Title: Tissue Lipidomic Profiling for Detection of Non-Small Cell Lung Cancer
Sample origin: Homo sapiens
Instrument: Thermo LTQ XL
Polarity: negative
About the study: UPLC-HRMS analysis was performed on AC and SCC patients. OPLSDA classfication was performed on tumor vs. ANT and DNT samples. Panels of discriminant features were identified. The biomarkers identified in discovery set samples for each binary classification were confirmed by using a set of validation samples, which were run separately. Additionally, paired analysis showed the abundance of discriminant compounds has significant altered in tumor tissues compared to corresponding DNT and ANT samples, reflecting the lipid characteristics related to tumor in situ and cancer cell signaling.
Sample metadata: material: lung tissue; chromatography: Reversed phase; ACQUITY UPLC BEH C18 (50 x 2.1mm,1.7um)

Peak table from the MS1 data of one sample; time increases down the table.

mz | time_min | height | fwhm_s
123.9004 | 9.13 | 4.3e4 | 28
154.0131 | 9.13 | 4.2e4 | 13
204.9991 | 9.13 | 4.1e4 | 23
231.0148 | 9.13 | 4.0e4 | 10
127.9973 | 9.13 | 3.2e4 | 15
161.9931 | 9.15 | 9.3e4 | 56
223.1329 | 9.15 | 3.6e4 | 19
189.0064 | 9.15 | 3.5e4 | 8
715.5097 | 9.16 | 5.1e4 | 21
184.0138 | 9.16 | 5.0e4 | 37
144.0439 | 9.16 | 4.9e4 | 14
181.0704 | 9.16 | 4.8e4 | 20
150.9900 | 9.16 | 3.3e4 | 23
107.0234 | 9.16 | 3.2e4 | 31
784.5122 | 9.16 | 3.1e4 | 10
132.0286 | 9.16 | 2.8e4 | 13
121.0027 | 9.18 | 4.7e5 | 45
852.5742 | 9.18 | 8.8e4 | 58
801.6088 | 9.18 | 5.7e4 | 29
581.5254 | 9.18 | 5.4e4 | 21
248.9724 | 9.18 | 4.6e4 | 54
185.0807 | 9.18 | 4.0e4 | 25
283.2635 | 9.18 | 3.9e4 | 16
206.0194 | 9.18 | 3.8e4 | 20
423.3261 | 9.18 | 3.7e4 | 22
748.5671 | 9.20 | 1.3e5 | 43
595.5491 | 9.20 | 5.7e4 | 6
173.1171 | 9.20 | 3.6e4 | 14
215.1276 | 9.20 | 3.4e4 | 9
299.2583 | 9.20 | 2.7e4 | 12
148.9977 | 9.22 | 4.9e5 | 195
892.6419 | 9.22 | 2.2e5 | 17
845.6090 | 9.22 | 8.0e4 | 43
215.9928 | 9.22 | 4.7e4 | 38
823.5456 | 9.22 | 4.1e4 | 9
730.5718 | 9.22 | 4.1e4 | 14
231.9307 | 9.24 | 4.9e5 | 30
124.9976 | 9.24 | 3.8e5 | 37
136.9977 | 9.24 | 2.0e5 | 31
235.9253 | 9.24 | 7.7e4 | 6
122.0061 | 9.24 | 3.5e4 | 13
219.0145 | 9.24 | 2.9e4 | 8
872.6571 | 9.26 | 7.3e4 | 23
269.2115 | 9.26 | 3.9e4 | 22
117.0177 | 9.26 | 3.8e4 | 12
714.5402 | 9.26 | 3.7e4 | 21
111.0071 | 9.28 | 6.2e4 | 34
297.2428 | 9.28 | 3.9e4 | 21
158.9770 | 9.28 | 3.8e4 | 6
145.0140 | 9.28 | 3.8e4 | 14
118.9909 | 9.28 | 3.8e4 | 16
844.6047 | 9.30 | 1.4e5 | 23
698.9098 | 9.30 | 5.7e4 | 38
894.6493 | 9.30 | 5.0e4 | 13
808.5950 | 9.30 | 4.5e4 | 17
691.5106 | 9.30 | 3.7e4 | 19
179.0448 | 9.30 | 3.7e4 | 12
860.5382 | 9.30 | 3.6e4 | 12
150.0181 | 9.30 | 3.1e4 | 13
204.9559 | 9.32 | 4.8e4 | 20
201.1119 | 9.32 | 3.7e4 | 13
868.5987 | 9.32 | 3.4e4 | 8
133.9980 | 9.34 | 5.4e5 | 13
203.0198 | 9.34 | 1.4e5 | 94
843.6247 | 9.34 | 1.1e5 | 40
594.5454 | 9.34 | 9.0e4 | 28
819.6247 | 9.34 | 6.6e4 | 25
228.0152 | 9.34 | 6.0e4 | 39
911.5635 | 9.34 | 5.1e4 | 19
240.9993 | 9.34 | 3.7e4 | 10
239.0587 | 9.34 | 2.9e4 | 24
481.3316 | 9.34 | 2.9e4 | 15
673.4805 | 9.36 | 6.2e4 | 65
600.5007 | 9.36 | 4.5e4 | 14
885.6312 | 9.36 | 4.1e4 | 12
223.0097 | 9.38 | 4.0e4 | 15
765.5276 | 9.38 | 3.7e4 | 14
143.0698 | 9.38 | 3.0e4 | 13
171.0298 | 9.38 | 2.8e4 | 13
204.9879 | 9.40 | 5.4e4 | 31
255.2322 | 9.40 | 5.2e4 | 42
171.0651 | 9.40 | 4.7e4 | 43
908.6383 | 9.40 | 3.9e4 | 17
844.5437 | 9.40 | 3.6e4 | 15
165.0180 | 9.40 | 3.5e4 | 24
776.4885 | 9.40 | 2.7e4 | 9
793.5535 | 9.42 | 4.3e5 | 23
739.5460 | 9.42 | 5.9e4 | 36
159.0015 | 9.42 | 4.8e4 | 25
652.5110 | 9.42 | 4.4e4 | 40
155.0347 | 9.42 | 4.4e4 | 29
704.5222 | 9.42 | 3.9e4 | 17
170.0094 | 9.42 | 3.7e4 | 25
871.6544 | 9.44 | 1.0e5 | 24
136.8616 | 9.44 | 4.4e4 | 23
458.4206 | 9.44 | 4.2e4 | 27
609.5293 | 9.44 | 4.0e4 | 10
850.4690 | 9.45 | 8.2e4 | 17
766.5895 | 9.45 | 7.8e4 | 9
671.4650 | 9.45 | 4.9e4 | 54
